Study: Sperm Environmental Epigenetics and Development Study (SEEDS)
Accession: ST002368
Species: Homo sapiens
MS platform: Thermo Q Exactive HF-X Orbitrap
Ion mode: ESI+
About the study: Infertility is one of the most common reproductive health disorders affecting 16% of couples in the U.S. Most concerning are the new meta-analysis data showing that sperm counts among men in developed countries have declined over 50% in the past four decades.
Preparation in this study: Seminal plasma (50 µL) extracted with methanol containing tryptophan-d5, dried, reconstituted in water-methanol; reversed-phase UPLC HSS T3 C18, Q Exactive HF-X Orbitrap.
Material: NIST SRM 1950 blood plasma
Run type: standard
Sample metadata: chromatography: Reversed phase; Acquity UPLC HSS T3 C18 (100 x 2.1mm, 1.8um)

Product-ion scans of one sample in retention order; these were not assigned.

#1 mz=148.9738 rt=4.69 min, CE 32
m/z | Abundance
121.029 | 34
121.009 | 19
111.024 | 31
106.992 | 37
93.013 | 15
84.960 | 100

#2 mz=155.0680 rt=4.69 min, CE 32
m/z | Abundance
141.013 | 54
140.940 | 31
127.035 | 4
123.003 | 12
122.929 | 34
113.019 | 100
108.959 | 16
108.914 | 4
106.944 | 18
99.003 | 8
95.008 | 12
93.936 | 8
90.903 | 42
80.993 | 4

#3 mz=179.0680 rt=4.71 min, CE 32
m/z | Abundance
179.069 | 48
161.012 | 77
150.969 | 15
136.953 | 15
133.017 | 31
132.981 | 15
132.960 | 35
118.943 | 27
104.963 | 19
102.971 | 13
90.948 | 21
84.960 | 100
74.954 | 11
72.937 | 21

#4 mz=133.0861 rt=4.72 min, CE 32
m/z | Abundance
118.943 | 56
104.964 | 87
102.948 | 22
100.932 | 30
90.948 | 33
89.940 | 6
88.969 | 52
88.932 | 17
86.953 | 46
86.096 | 22
74.953 | 68
72.937 | 44
56.943 | 100
55.935 | 4

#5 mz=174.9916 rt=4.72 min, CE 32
m/z | Abundance
165.006 | 7
161.010 | 100
160.960 | 4
158.995 | 4
146.996 | 9
132.979 | 11
128.985 | 5
118.964 | 6
100.991 | 7
100.953 | 3
98.960 | 13
84.960 | 13
82.942 | 6
56.965 | 4

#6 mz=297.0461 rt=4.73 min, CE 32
m/z | Abundance
297.046 | 61
285.045 | 7
283.031 | 100
282.957 | 4
281.051 | 73
266.997 | 39
265.020 | 24
248.990 | 4
225.043 | 14
91.057 | 11
73.047 | 22

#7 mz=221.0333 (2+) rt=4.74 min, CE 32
m/z | Abundance
221.034 | 23
203.023 | 32
193.039 | 100
190.968 | 20
175.029 | 75
164.970 | 44
161.012 | 46
157.017 | 38
121.029 | 56
104.107 | 21
103.007 | 26
90.977 | 72
84.996 | 21
84.960 | 56

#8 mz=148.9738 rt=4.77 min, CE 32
m/z | Abundance
125.001 | 9
121.029 | 30
121.009 | 8
111.024 | 27
106.992 | 38
93.013 | 15
84.960 | 100

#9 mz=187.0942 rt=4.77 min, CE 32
m/z | Abundance
187.094 | 100
172.992 | 28
159.985 | 7
159.013 | 2
154.984 | 6
146.060 | 5
144.997 | 7
144.960 | 4
131.953 | 4
130.982 | 4
122.929 | 2
116.966 | 8
98.955 | 2
80.945 | 9

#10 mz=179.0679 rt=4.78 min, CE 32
m/z | Abundance
179.067 | 39
161.012 | 64
150.968 | 15
136.954 | 13
133.017 | 29
132.979 | 15
132.958 | 32
118.943 | 22
115.007 | 10
104.964 | 26
90.948 | 21
84.960 | 100
72.937 | 21
56.965 | 10

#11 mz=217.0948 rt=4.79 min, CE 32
m/z | Abundance
203.017 | 93
202.964 | 100
199.022 | 12
189.023 | 37
188.949 | 14
186.969 | 57
185.004 | 41
175.904 | 14
174.933 | 34
173.005 | 14
160.916 | 27
154.996 | 12
144.997 | 15
99.081 | 46

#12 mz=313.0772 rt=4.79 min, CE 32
m/z | Abundance
299.141 | 3
299.062 | 100
297.045 | 5
283.030 | 12
281.053 | 20
271.037 | 3
267.001 | 3
265.021 | 7
149.023 | 7
91.054 | 16
84.960 | 5

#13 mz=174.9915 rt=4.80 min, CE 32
m/z | Abundance
165.009 | 6
161.010 | 100
160.960 | 4
158.992 | 6
146.995 | 9
143.001 | 3
132.979 | 9
128.985 | 5
118.964 | 8
100.991 | 7
98.960 | 13
84.960 | 12
82.942 | 6
56.965 | 3

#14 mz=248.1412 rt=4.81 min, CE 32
m/z | Abundance
234.952 | 5
189.074 | 100
188.071 | 30
147.063 | 31
146.060 | 18
145.083 | 6
84.959 | 4
61.084 | 7
60.081 | 27

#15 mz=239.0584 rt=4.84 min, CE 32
m/z | Abundance
229.003 | 6
227.023 | 30
225.048 | 100
224.967 | 17
224.929 | 9
211.026 | 8
209.066 | 10
208.974 | 8
207.026 | 6
206.962 | 6
194.961 | 11
176.951 | 6
84.959 | 7
73.046 | 7

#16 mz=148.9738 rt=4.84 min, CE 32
m/z | Abundance
121.028 | 32
121.008 | 16
116.977 | 11
111.024 | 29
106.991 | 24
93.013 | 20
84.960 | 100

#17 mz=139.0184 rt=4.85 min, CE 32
m/z | Abundance
121.101 | 67
95.084 | 80
88.953 | 100
83.049 | 95

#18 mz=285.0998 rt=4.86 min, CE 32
m/z | Abundance
285.096 | 78
280.945 | 73
268.974 | 95
256.880 | 97
242.927 | 100
84.960 | 84

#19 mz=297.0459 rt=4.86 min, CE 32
m/z | Abundance
297.045 | 63
285.046 | 6
283.031 | 100
282.958 | 4
281.121 | 4
281.051 | 78
266.994 | 30
265.020 | 32
248.988 | 6
225.042 | 14
91.057 | 10
73.047 | 21

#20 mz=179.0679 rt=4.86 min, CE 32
m/z | Abundance
179.066 | 37
161.012 | 70
150.969 | 17
136.953 | 13
133.017 | 31
132.979 | 15
132.959 | 33
118.943 | 27
104.963 | 22
102.970 | 12
90.948 | 25
84.960 | 100
72.937 | 23
56.965 | 13

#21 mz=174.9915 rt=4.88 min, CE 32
m/z | Abundance
165.008 | 6
161.010 | 100
158.990 | 5
146.996 | 9
142.949 | 4
132.979 | 9
128.985 | 4
118.964 | 7
100.991 | 7
100.953 | 3
98.960 | 15
84.960 | 13
82.942 | 7
56.965 | 4

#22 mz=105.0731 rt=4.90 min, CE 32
m/z | Abundance
105.070 | 11
102.948 | 11
91.057 | 14
90.948 | 39
86.954 | 9
73.047 | 13
72.937 | 100
56.943 | 10
55.935 | 5

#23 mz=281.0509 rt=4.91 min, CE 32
m/z | Abundance
281.053 | 47
271.012 | 18
268.997 | 100
266.983 | 88
266.922 | 13
265.022 | 27
253.883 | 12
253.003 | 61
248.972 | 18
238.951 | 14
237.007 | 16
234.951 | 8
208.882 | 8
73.047 | 12

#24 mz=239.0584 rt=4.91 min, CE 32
m/z | Abundance
227.067 | 6
227.023 | 30
225.043 | 100
224.967 | 13
224.927 | 11
211.029 | 9
209.068 | 13
208.974 | 7
207.031 | 6
206.961 | 8
181.915 | 7
89.059 | 6
84.960 | 9
73.047 | 7

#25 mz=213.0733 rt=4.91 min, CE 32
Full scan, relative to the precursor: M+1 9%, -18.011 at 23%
m/z | Abundance
213.073 | 100
203.938 | 1
201.922 | 2
198.987 | 8
184.969 | 1
183.913 | 5
182.989 | 3
181.049 | 1
168.976 | 5
168.925 | 1
159.013 | 3
88.076 | 3
84.959 | 3
55.935 | 1

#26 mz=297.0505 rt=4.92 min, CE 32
m/z | Abundance
285.047 | 9
283.031 | 100
281.051 | 73
266.995 | 32
265.020 | 39
255.040 | 13
248.990 | 5
225.042 | 12
207.034 | 3
91.057 | 10
84.959 | 3
73.047 | 21

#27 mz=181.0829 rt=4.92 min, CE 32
m/z | Abundance
142.061 | 9
135.056 | 3
124.051 | 100
84.959 | 5

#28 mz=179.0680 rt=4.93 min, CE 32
m/z | Abundance
179.067 | 38
161.012 | 71
150.968 | 16
136.954 | 11
133.017 | 29
132.980 | 20
132.959 | 35
118.943 | 26
115.007 | 11
104.963 | 28
102.970 | 16
90.948 | 20
84.960 | 100
72.937 | 23

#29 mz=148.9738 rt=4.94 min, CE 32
m/z | Abundance
125.003 | 13
121.028 | 22
111.023 | 19
106.992 | 30
93.012 | 17
84.960 | 100
72.933 | 12

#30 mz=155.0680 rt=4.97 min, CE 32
m/z | Abundance
141.014 | 57
140.940 | 34
127.034 | 5
123.003 | 13
122.929 | 33
113.019 | 100
109.065 | 4
108.959 | 17
106.944 | 18
99.004 | 8
95.008 | 10
93.936 | 7
90.948 | 4
90.903 | 44
